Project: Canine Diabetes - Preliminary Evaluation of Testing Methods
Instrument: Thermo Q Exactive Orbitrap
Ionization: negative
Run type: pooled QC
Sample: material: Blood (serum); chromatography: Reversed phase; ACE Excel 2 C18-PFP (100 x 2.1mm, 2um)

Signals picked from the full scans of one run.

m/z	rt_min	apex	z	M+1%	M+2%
131.0714	7.98	5.7e6	1	6	1
172.0979	8.04	1.4e6	1	9	-
165.0192	8.05	3.3e6	1	9	1
261.1341	8.06	1.8e6	1	14	-
203.0924	8.08	8.7e6	1	10	1
131.0714	8.09	1.7e6	1	7	-
158.0822	8.09	2.5e6	1	7	1
185.0818	8.10	2.0e7	1	10	1
253.0691	8.10	9.4e5	1	10	2
218.1012	8.10	1.3e6	1	15	-
215.0825	8.11	6.1e6	1	14	1
247.1185	8.12	9.8e5	1	12	2
183.0662	8.12	1.2e6	1	10	-
261.1341	8.15	1.0e6	1	14	2
183.0661	8.22	2.6e6	1	10	1
139.0765	8.22	9.2e5	1	14	-
186.1134	8.23	2.1e6	1	10	1
172.0979	8.23	3.1e6	1	8	1
162.8391	8.25	1.2e6	-	-	-
279.9894	8.26	1.6e6	-	-	-
212.0022	8.26	3.6e7	1	9	4
160.8421	8.26	1.2e6	1	3	-
203.0925	8.29	4.4e6	1	10	1
240.9811	8.32	8.4e5	1	10	4
203.0019	8.36	1.0e6	1	7	4
253.0692	8.41	4.4e6	1	11	2
221.0585	8.41	1.7e6	1	10	33
185.0818	8.41	9.1e7	1	10	1
231.0871	8.41	2.9e6	1	11	2
315.0397	8.41	2.0e6	1	13	2
141.0922	8.41	1.7e6	1	8	-
160.8421	8.41	1.2e6	1	3	90
203.0825	8.41	8.3e5	1	11	-
217.1080	8.42	9.8e5	1	11	-
287.0229	8.42	8.7e5	1	13	5
187.0068	8.45	2.8e6	-	-	-
200.1291	8.46	1.5e6	1	12	-
231.1236	8.46	5.0e6	1	11	1
230.0128	8.49	1.3e6	1	8	-
232.0825	8.51	6.4e7	1	10	1
158.0095	8.51	9.5e6	1	6	1
300.0699	8.51	2.6e6	1	11	3
160.8421	8.51	2.4e6	-	-	-
162.8391	8.51	2.3e6	-	-	-
217.1080	8.52	1.5e7	1	12	1
285.0956	8.52	8.7e5	1	12	-
283.0821	8.54	9.6e5	1	15	-
121.0296	8.54	8.7e5	1	7	-
203.0019	8.55	1.4e7	1	8	5
151.0401	8.55	1.5e6	1	9	-
195.0637	8.55	7.2e6	1	9	1
257.0342	8.55	1.3e6	1	10	-
212.0022	8.55	8.4e5	1	9	5
173.0818	8.56	1.1e8	1	9	1
369.1529	8.56	1.3e6	1	17	3
242.9966	8.58	1.0e6	1	10	5
212.9791	8.60	8.0e5	1	5	-
168.9894	8.61	8.2e5	-	-	-
217.1079	8.61	9.4e6	1	11	1
174.9560	8.61	5.2e6	-	-	-
209.0454	8.63	1.1e6	1	12	-
397.0028	8.66	3.7e6	-	-	-
164.8361	8.66	3.4e6	-	-	-
316.9645	8.66	1.5e6	-	-	-
266.9638	8.66	8.3e5	1	5	4
187.0069	8.66	3.2e8	1	8	4
160.8421	8.66	1.1e7	1	3	91
197.8076	8.66	3.9e6	-	-	-
107.0494	8.66	3.8e6	1	8	-
195.8107	8.66	3.1e6	-	-	-
199.8049	8.66	1.9e6	-	-	-
375.0210	8.67	1.5e6	1	23	10
254.9943	8.67	4.3e6	-	-	-
79.9561	8.67	1.7e6	-	-	-
199.0974	8.71	9.7e5	1	11	-
165.0556	8.73	3.8e6	1	10	1
217.1080	8.76	1.5e8	1	11	1
285.0953	8.76	7.1e6	1	13	2
253.0846	8.76	4.0e6	1	12	31
113.0243	8.76	2.6e6	1	6	-
435.2233	8.76	1.5e6	1	21	4
171.0663	8.76	1.3e6	-	-	-
347.0658	8.76	1.2e6	1	14	5
206.0823	8.77	2.4e6	1	12	1
230.9967	8.82	2.8e6	1	9	4
255.0872	8.83	6.5e6	1	13	2
203.0019	8.89	2.5e6	1	8	5
153.0193	8.93	2.9e6	1	8	-
165.0556	8.94	3.0e6	1	10	1
194.0457	8.95	3.7e6	1	11	1
245.1392	8.97	9.4e5	1	13	2
197.0818	9.00	1.2e6	1	10	1
289.1655	9.01	1.9e7	1	16	2
357.1528	9.01	1.4e6	1	17	3
185.0818	9.02	2.6e6	1	10	1
171.1027	9.05	8.8e5	1	9	-
345.1553	9.07	7.9e5	1	18	3
231.1236	9.10	9.0e6	1	13	1
199.0975	9.11	6.9e6	1	11	1
361.0815	9.17	1.2e6	1	13	3
231.1235	9.18	1.5e8	1	12	1
299.1109	9.18	7.1e6	1	14	3
463.2548	9.18	1.1e6	1	27	5
485.2366	9.18	1.1e6	1	24	5
267.1002	9.18	4.0e6	1	12	34
245.0928	9.19	9.4e5	-	-	-
160.8421	9.19	1.3e6	-	-	-
162.8389	9.19	1.2e6	-	-	-
229.1080	9.20	1.0e6	-	-	-
200.1294	9.20	9.9e5	1	14	-
419.1659	9.21	2.0e6	1	28	-
209.0793	9.21	1.6e7	1	10	-
225.0710	9.21	3.4e6	-	-	-
397.1839	9.21	1.4e7	1	20	4
413.1490	9.21	4.3e6	1	31	-
187.0975	9.22	1.4e9	1	10	1
91.0033	9.22	1.6e7	1	3	-
125.0972	9.22	9.0e6	1	7	-
223.0741	9.22	9.6e6	1	10	-
375.2020	9.22	2.8e6	1	20	-
285.0737	9.22	1.1e6	-	-	-
392.1711	9.23	1.3e6	1	26	-
204.0664	9.23	9.3e6	1	12	-
435.1312	9.23	1.1e6	1	31	-
271.0497	9.25	1.3e6	1	28	-
173.1183	9.26	9.4e5	1	9	-
541.2650	9.27	9.9e5	1	31	8
165.0556	9.30	3.3e6	1	10	1
215.0019	9.31	1.3e6	-	-	-
213.1132	9.34	1.6e6	1	11	1
201.0226	9.34	8.2e5	1	9	5
174.9560	9.37	5.0e6	-	-	-
199.0069	9.40	7.1e6	1	9	4
217.0174	9.40	1.1e6	1	9	4
151.0400	9.45	1.8e6	1	10	1
182.9885	9.47	9.3e5	1	4	-
539.2495	9.48	8.9e5	1	32	6
243.1235	9.52	1.8e6	1	13	1
173.1182	9.54	7.4e6	1	10	1
201.0226	9.54	2.2e6	1	9	4
462.1770	9.66	1.1e6	1	26	5
245.1393	9.67	1.5e8	1	13	2
313.1267	9.67	7.6e6	1	15	2
281.1159	9.67	4.4e6	1	13	31
513.2678	9.67	1.1e6	1	27	6
291.1448	9.67	1.0e6	1	14	-
491.2863	9.67	9.8e5	1	27	6
375.0970	9.67	1.0e6	1	17	-
383.1531	9.68	2.0e6	1	23	4
199.0976	9.68	7.9e5	1	11	-
159.1026	9.69	4.2e6	1	10	-
187.0975	9.69	8.3e5	1	9	-
144.0454	9.72	1.5e6	1	9	-
245.0492	9.76	9.7e6	1	11	4
245.1391	9.77	6.9e7	1	14	2
313.1267	9.77	4.4e6	1	14	-
281.1158	9.77	1.6e6	1	14	30
213.1132	9.82	9.9e6	1	12	1
243.0330	9.84	1.3e6	1	12	4
162.8391	9.84	8.0e5	1	2	33
201.1132	9.85	1.0e8	1	11	1
285.0654	9.85	1.1e6	1	13	-
425.2159	9.85	8.9e5	1	22	5
160.8421	9.85	8.5e5	-	-	-
223.0950	9.85	7.2e6	1	11	1
407.2072	9.88	2.8e6	1	25	4
397.1784	9.88	1.1e6	1	24	32
294.0552	9.92	8.2e5	1	14	4
213.0226	9.94	1.4e6	1	10	4
173.1182	9.94	1.7e6	1	10	1
141.0495	9.96	6.6e6	1	8	1
168.1029	9.96	4.4e6	1	10	1
205.0117	9.98	9.1e5	-	-	-
297.0377	9.98	2.2e6	1	17	2
137.0244	9.99	3.0e7	1	7	1
93.0341	9.99	1.3e6	1	6	-
160.8421	9.99	9.4e5	-	-	-
162.8391	9.99	9.2e5	-	-	-
206.0457	10.00	1.1e8	1	11	1
280.1188	10.00	9.9e7	1	16	2
561.2450	10.00	1.5e7	1	32	7
583.2269	10.00	6.1e6	1	31	7
163.0401	10.00	2.7e6	1	10	-
119.0502	10.00	2.3e6	1	8	-
316.0955	10.00	1.6e6	1	18	33
326.1245	10.00	7.8e5	1	16	-
348.1062	10.01	4.0e6	1	18	3
200.1291	10.05	8.1e5	1	11	-
331.1397	10.07	1.0e6	1	16	2
413.2001	10.08	1.3e6	1	25	11
259.1185	10.10	1.1e6	1	13	2
213.0227	10.14	2.7e6	1	10	4
235.0974	10.14	2.3e6	1	15	1
191.1077	10.14	1.6e6	1	13	1
281.1029	10.14	9.7e5	1	15	2
259.1549	10.19	3.0e7	1	15	2
327.1424	10.19	2.1e6	1	15	2
295.1315	10.19	8.1e5	1	14	32
369.1738	10.20	1.3e6	1	21	4
159.1026	10.25	1.1e6	1	9	1
